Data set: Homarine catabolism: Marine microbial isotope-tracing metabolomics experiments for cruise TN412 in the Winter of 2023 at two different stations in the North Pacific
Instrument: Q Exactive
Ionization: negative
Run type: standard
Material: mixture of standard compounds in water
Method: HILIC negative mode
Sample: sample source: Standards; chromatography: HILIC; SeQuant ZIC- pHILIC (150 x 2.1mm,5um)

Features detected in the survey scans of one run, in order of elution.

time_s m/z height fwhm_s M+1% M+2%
1222 163.051 6.6e4 10 - -
1222 139.062 6.5e4 26 - -
1224 175.062 6.0e5 26 - -
1224 123.055 5.9e5 7 - -
1224 111.055 5.9e5 12 - -
1224 98.024 5.4e5 26 - -
1224 125.035 4.5e5 35 8 -
1224 67.029 3.9e5 17 - -
1224 172.062 3.0e5 26 - -
1224 113.035 2.9e5 24 - -
1224 96.008 2.8e5 20 - -
1224 84.019 2.5e5 16 - -
1224 190.073 2.4e5 31 - -
1224 114.019 2.2e5 35 - -
1224 135.067 1.9e5 18 - -
1224 191.057 1.9e5 18 - -
1224 76.003 1.8e5 12 - -
1224 135.030 1.7e5 32 - -
1224 94.040 1.4e5 7 - -
1224 115.014 1.4e5 8 - -
1224 230.105 1.4e5 9 - -
1224 174.078 1.2e5 25 - -
1224 93.045 1.0e5 36 - -
1224 226.073 1.0e5 22 - -
1224 196.062 1.0e5 18 - -
1224 213.089 9.8e4 9 - -
1224 141.030 9.3e4 23 - -
1224 219.088 9.3e4 22 - -
1224 242.105 9.0e4 8 - -
1224 155.045 8.9e4 8 - -
1224 123.038 8.8e4 36 - -
1224 96.019 8.2e4 19 - -
1224 61.036 7.7e4 45 - -
1224 255.100 7.3e4 12 - -
1224 164.065 7.2e4 36 - -
1224 160.070 7.2e4 20 - -
1224 149.082 7.0e4 29 - -
1224 119.048 6.8e4 27 - -
1224 77.013 6.0e4 9 - -
1224 151.070 5.8e4 25 - -
1224 190.081 5.6e4 12 - -
1224 106.016 5.5e4 24 - -
1224 149.071 5.5e4 26 - -
1225 162.067 4.8e5 26 - -
1225 173.046 2.7e5 26 - -
1225 120.019 2.7e5 24 - -
1225 127.050 2.0e5 21 - -
1225 178.062 1.9e5 25 - -
1225 161.082 1.8e5 25 - -
1225 100.039 1.6e5 38 - -
1225 176.046 1.4e5 19 - -
1225 132.019 1.4e5 18 - -
1225 210.078 1.3e5 33 - -
1225 135.019 1.2e5 26 - -
1225 149.035 1.1e5 24 - -
1225 200.057 1.0e5 24 - -
1225 225.089 9.8e4 29 - -
1225 172.051 9.6e4 35 - -
1225 229.084 7.8e4 21 - -
1225 185.046 7.7e4 33 - -
1225 144.019 6.8e4 24 - -
1225 184.007 6.2e4 47 - -
1225 231.089 6.1e4 13 - -
1225 152.082 6.0e4 33 - -
1225 178.073 6.0e4 21 - -
1225 126.019 5.6e4 30 - -
1226 194.057 7.3e4 12 - -
1228 250.922 5.9e4 14 - -
1229 110.024 1.3e5 35 - -
1229 61.027 8.2e4 23 - -
1229 135.038 7.2e4 36 - -
1230 94.029 2.5e5 36 - -
1230 160.062 1.6e5 26 - -
1230 115.075 1.5e5 6 - -
1230 142.040 1.4e5 9 - -
1230 117.020 1.4e5 7 - -
1230 72.992 1.1e5 10 - -
1230 180.077 1.0e5 32 - -
1231 61.017 3.7e5 8 - -
1231 138.030 2.3e5 32 - -
1231 72.008 1.3e5 26 - -
1231 119.043 6.0e4 31 - -
1231 118.004 6.0e4 6 - -
1234 115.075 1.9e5 29 - -
1234 207.953 8.4e4 22 - -
1234 264.412 7.2e4 9 - -
1235 71.013 7.2e4 45 - -
1235 190.918 5.9e4 30 - -
1236 63.999 7.8e4 32 - -
1237 311.897 6.0e4 15 - -
1243 107.043 3.0e5 5 - -
1243 117.018 8.8e4 9 - -
1244 61.017 2.0e5 5 - -
1248 61.036 7.4e4 13 - -
1250 118.040 3.2e5 5 - -
1251 61.001 2.5e5 11 - -
1253 93.019 5.7e4 14 - -
1254 90.009 6.2e5 14 - -
1254 123.055 4.7e5 5 - -
1254 216.089 1.7e5 8 - -
1254 142.040 1.6e5 5 - -
1254 135.067 1.1e5 20 - -
1254 180.077 1.1e5 9 - -
1254 241.084 1.1e5 7 - -
1254 183.067 1.0e5 12 - -
1254 225.089 9.0e4 12 - -
1254 156.056 9.0e4 8 - -
1254 196.062 8.4e4 7 - -
1254 226.073 8.1e4 5 - -
1254 96.044 6.6e4 18 - -
1255 155.035 9.2e4 9 - -
1255 61.027 8.2e4 12 - -
1255 85.003 7.8e4 8 - -
1255 147.056 7.0e4 10 - -
1255 116.034 5.7e4 15 - -
1256 102.055 5.5e4 23 - -
1257 125.035 3.8e5 13 - -
1257 104.024 1.6e5 12 - -
1258 123.055 4.2e5 8 17 -
1258 117.091 6.6e4 66 - -
1260 117.020 1.1e5 14 - -
1264 272.924 6.4e4 42 - -
1265 204.089 1.2e5 10 - -
1266 144.056 2.7e5 22 - -
1266 203.057 1.1e5 10 - -
1266 176.082 8.2e4 21 - -
1267 189.078 3.3e5 21 - -
1267 160.051 3.1e5 21 - -
1267 100.039 1.8e5 23 - -
1267 119.060 1.2e5 19 - -
1267 184.062 1.2e5 21 - -
1267 191.093 1.2e5 18 - -
1267 232.084 9.0e4 11 - -
1267 172.051 8.9e4 12 - -
1267 146.046 7.8e4 25 - -
1267 61.036 6.8e4 7 - -
1267 178.073 6.5e4 21 - -
1267 128.034 6.2e4 22 - -
1267 215.094 6.1e4 21 - -
1267 163.051 6.0e4 9 - -
1267 124.039 5.8e4 19 - -
1267 219.088 5.8e4 24 - -
1267 184.007 5.8e4 19 - -
1267 96.032 5.6e4 18 - -
1269 149.046 4.3e5 22 - -
1269 99.019 4.3e5 7 - -
1269 133.040 3.1e5 12 - -
1269 173.046 2.3e5 21 - -
1269 138.030 2.2e5 21 - -
1269 135.030 1.9e5 21 - -
1269 72.008 1.2e5 20 - -
1269 72.992 1.1e5 10 - -
1269 101.035 9.6e4 18 - -
1269 169.051 9.5e4 12 - -
1269 92.013 8.6e4 15 - -
1269 115.050 8.5e4 20 - -
1269 185.046 7.5e4 12 - -
1269 61.027 7.4e4 23 - -
1269 229.084 7.3e4 19 - -
1269 167.057 7.2e4 10 - -
1269 255.100 7.1e4 25 - -
1269 239.105 7.0e4 8 - -
1269 206.068 6.0e4 10 - -
1269 136.014 5.9e4 18 - -
1269 186.067 5.7e4 11 - -
1270 147.067 4.0e5 21 - -
1270 116.024 3.4e5 13 - -
1270 96.008 3.0e5 9 - -
1270 108.056 2.0e5 21 - -
1270 79.029 1.8e5 8 - -
1270 191.057 1.5e5 20 - -
1270 160.062 1.2e5 10 - -
1270 135.019 1.2e5 13 - -
1270 112.039 1.1e5 21 - -
1270 177.041 9.1e4 9 - -
1270 123.030 8.3e4 7 - -
1270 170.047 7.1e4 8 - -
1270 199.073 6.1e4 25 - -
1270 99.055 5.7e4 12 - -
1270 153.066 5.6e4 10 - -
1271 124.051 6.2e5 21 - -
1271 108.019 6.0e5 7 - -
1271 123.055 5.8e5 9 - -
1271 121.040 5.8e5 21 - -
1271 93.008 5.7e5 17 - -
1271 157.051 5.7e5 11 - -
1271 86.024 5.5e5 21 - -
1271 159.067 5.4e5 21 - -
1271 97.040 5.0e5 20 - -
1271 162.067 4.9e5 10 12 15
1271 175.062 4.7e5 21 - -
1271 171.067 4.7e5 22 - -
1271 98.024 4.6e5 21 - -
1271 125.035 4.1e5 9 - -
1271 111.055 4.1e5 21 - -
1271 138.066 3.8e5 21 - -
1271 67.029 3.7e5 10 - -
1271 69.008 3.7e5 21 - -
1271 111.019 3.6e5 21 - -
1271 137.035 3.4e5 21 - -
1271 152.046 3.2e5 21 - -
1271 74.024 3.1e5 21 - -
1271 119.024 3.1e5 22 - -
1271 140.046 2.9e5 10 - -
1271 177.078 2.9e5 12 - -
1271 186.078 2.7e5 21 - -
1271 161.046 2.7e5 20 - -
1271 187.062 2.7e5 12 - -
1271 113.035 2.6e5 10 - -
1271 164.046 2.5e5 21 - -
1271 98.035 2.5e5 11 - -
1271 166.062 2.4e5 21 - -
1271 202.073 2.4e5 11 - -
1271 135.055 2.3e5 12 - -
1271 146.035 2.3e5 21 - -
1271 139.050 2.3e5 21 - -
1271 96.056 2.2e5 22 - -
1271 84.019 2.2e5 10 - -
1271 114.019 2.2e5 15 - -
1271 123.019 2.1e5 22 - -
1271 173.083 2.0e5 22 - -
1271 134.071 1.9e5 22 - -
1271 150.030 1.9e5 22 - -
1271 73.016 1.9e5 8 - -
1271 178.062 1.8e5 9 - -
1271 201.078 1.7e5 18 - -
1271 94.004 1.7e5 11 - -
1271 104.024 1.7e5 10 - -
1271 190.073 1.7e5 22 - -
1271 110.024 1.6e5 10 - -
1271 137.046 1.6e5 22 - -
1271 127.050 1.6e5 21 - -
1271 117.020 1.5e5 9 - -
1271 198.078 1.5e5 20 - -
1271 76.003 1.5e5 22 - -
1271 174.067 1.5e5 12 - -
1271 165.078 1.4e5 20 - -
1271 188.057 1.4e5 12 - -
1271 179.057 1.4e5 13 - -
1271 151.051 1.4e5 19 - -
1271 94.040 1.4e5 7 - -
1271 193.073 1.3e5 20 - -
1271 147.030 1.3e5 12 - -
1271 164.082 1.3e5 12 - -
1271 158.046 1.2e5 12 - -
1271 126.030 1.2e5 9 - -
1271 151.062 1.2e5 9 - -
1271 176.046 1.2e5 12 - -
1271 162.030 1.2e5 9 - -
1271 143.035 1.1e5 7 - -
1271 154.061 1.1e5 16 - -
1271 141.030 1.1e5 7 - -
1271 185.083 1.1e5 12 - -
1271 200.057 1.1e5 10 - -
1271 228.089 1.0e5 22 - -
1271 97.003 1.0e5 22 - -
1271 174.078 1.0e5 22 - -
1271 162.078 1.0e5 12 - -
1271 203.093 1.0e5 14 - -
1271 158.072 9.5e4 13 - -
1271 199.062 9.5e4 21 - -
1271 190.062 9.4e4 8 - -
1271 200.094 9.3e4 25 - -
1271 100.003 9.2e4 26 - -
1271 80.024 9.1e4 10 - -
1271 156.041 9.1e4 9 - -
1271 149.035 9.0e4 11 - -
1271 119.035 9.0e4 10 - -
1271 165.041 8.9e4 13 - -
1271 112.051 8.8e4 6 - -
1271 115.014 8.8e4 7 - -
1271 182.056 8.6e4 11 - -
1271 230.105 8.5e4 23 - -
1271 155.045 8.5e4 8 - -
1271 168.041 8.3e4 13 - -
1271 117.045 8.3e4 29 - -
1271 84.044 7.9e4 16 - -
1271 207.088 7.8e4 12 - -
1271 176.057 7.7e4 23 - -
1271 153.030 7.7e4 24 - -
1271 218.068 7.5e4 10 - -
1271 125.071 7.1e4 20 - -
1271 141.066 7.1e4 10 - -
1271 217.073 7.0e4 22 - -
1271 129.030 6.9e4 22 - -
1271 164.057 6.6e4 8 - -
1271 220.084 6.5e4 13 - -
1271 211.074 6.4e4 12 - -
1271 188.094 6.1e4 10 - -
1271 244.084 5.7e4 8 - -
1272 89.013 3.2e5 11 - -
1272 172.062 2.7e5 12 - -
1272 146.071 2.3e5 24 - -
1272 120.019 2.1e5 21 - -
1272 205.073 1.6e5 11 - -
1272 161.083 1.6e5 25 - -
1272 115.029 1.4e5 12 - -
1272 159.030 1.3e5 12 - -
1272 84.008 1.3e5 19 - -
1272 158.035 1.2e5 10 - -
1272 210.078 1.2e5 11 - -
1272 93.045 1.0e5 8 - -
1272 243.100 9.7e4 12 - -
1272 95.060 9.6e4 21 - -
1272 226.073 8.0e4 13 - -
1272 242.105 7.7e4 22 - -
1272 194.057 7.7e4 10 - -
1272 237.089 5.8e4 8 - -
1273 61.017 3.5e5 9 - -
1282 214.080 1.4e5 115 - -
1287 129.055 5.5e4 76 - -
1289 61.987 5.5e5 12 - -
1289 61.001 1.9e5 9 - -
1291 213.074 1.3e5 7 - -
1292 263.912 7.8e4 11 - -
1293 116.927 2.9e5 19 - -
1295 61.036 6.5e4 37 - -
1298 122.035 3.7e5 13 - -
1300 61.002 2.8e5 11 - -
1301 137.940 2.4e5 122 - -
1301 61.017 1.8e5 20 - -
1302 135.944 5.6e5 124 - -
1302 184.937 7.0e4 48 - -
1304 109.941 9.4e4 57 - -
1306 61.987 5.0e5 7 - -
1306 96.959 4.0e5 4 - -
1308 61.027 6.7e4 39 - -
1311 166.952 6.8e4 20 - -
1313 94.979 4.8e5 211 - -
1313 187.930 5.6e4 27 - -
1314 61.001 2.6e5 6 - -
1314 179.941 6.5e4 22 - -
1315 61.017 3.3e5 7 - -
1315 76.987 2.1e5 5 - -
1317 61.027 8.9e4 48 - -
1318 81.045 4.5e5 24 - -
1318 108.056 1.4e5 7 - -
1318 135.019 7.0e4 9 - -
1318 180.077 6.8e4 10 - -
1318 164.065 5.7e4 11 - -
1319 107.024 4.3e5 6 - -
1319 90.009 3.8e5 7 - -
1319 65.997 3.8e5 10 - -
1319 93.008 3.3e5 8 - -
1319 160.051 1.8e5 7 - -
1319 187.062 1.8e5 6 - -
1319 144.056 1.7e5 7 - -
1319 166.061 1.6e5 8 - -
1319 135.055 1.3e5 7 - -
1319 174.067 1.3e5 6 - -
1319 138.030 1.3e5 7 - -
1319 98.035 1.2e5 8 - -
1319 185.083 1.0e5 9 - -
1319 165.077 9.5e4 7 - -
1319 154.061 9.4e4 8 - -
1319 151.062 8.9e4 8 - -
1319 117.019 8.4e4 18 - -
1319 76.003 8.2e4 6 - -
1319 156.056 8.1e4 6 - -
1319 188.057 7.8e4 10 - -
1319 61.004 7.5e4 17 - -
1319 117.045 6.7e4 7 - -
1319 97.003 6.6e4 13 - -
1319 158.071 6.0e4 8 - -
1319 155.036 5.7e4 4 - -
1319 200.057 5.6e4 14 - -
1320 177.078 2.0e5 6 - -
1320 164.046 1.5e5 6 - -
1320 150.030 1.4e5 6 - -
1320 193.073 9.1e4 6 - -
1320 208.950 8.6e4 122 - -
1320 159.030 7.1e4 6 - -
1320 141.030 7.0e4 9 - -
1321 66.009 5.5e5 7 - -
1321 131.035 4.6e5 7 - -
1321 121.051 4.5e5 6 - -
1321 110.035 3.8e5 10 - -
1321 108.019 3.4e5 11 - -
1321 133.051 3.3e5 7 - -
1321 147.067 2.5e5 9 - -
1321 149.046 2.5e5 8 - -
1321 119.024 2.1e5 7 - -
1321 116.024 2.0e5 8 - -
1321 146.071 1.6e5 7 - -
1321 172.062 1.5e5 7 - -
1321 202.073 1.4e5 6 - -
1321 94.029 1.3e5 20 - -
1321 173.046 1.3e5 8 - -
1321 173.082 1.3e5 6 - -
1321 190.073 1.2e5 8 - -
1321 104.024 1.2e5 7 - -
1321 216.089 9.8e4 7 - -
1321 205.073 8.2e4 7 - -
1321 228.089 8.0e4 9 - -
1321 160.062 7.2e4 14 - -
1321 172.051 6.3e4 12 - -
1321 348.881 5.8e4 5 - -
1321 250.922 5.6e4 21 - -
1321 255.100 5.6e4 14 - -
1321 225.089 5.6e4 6 - -
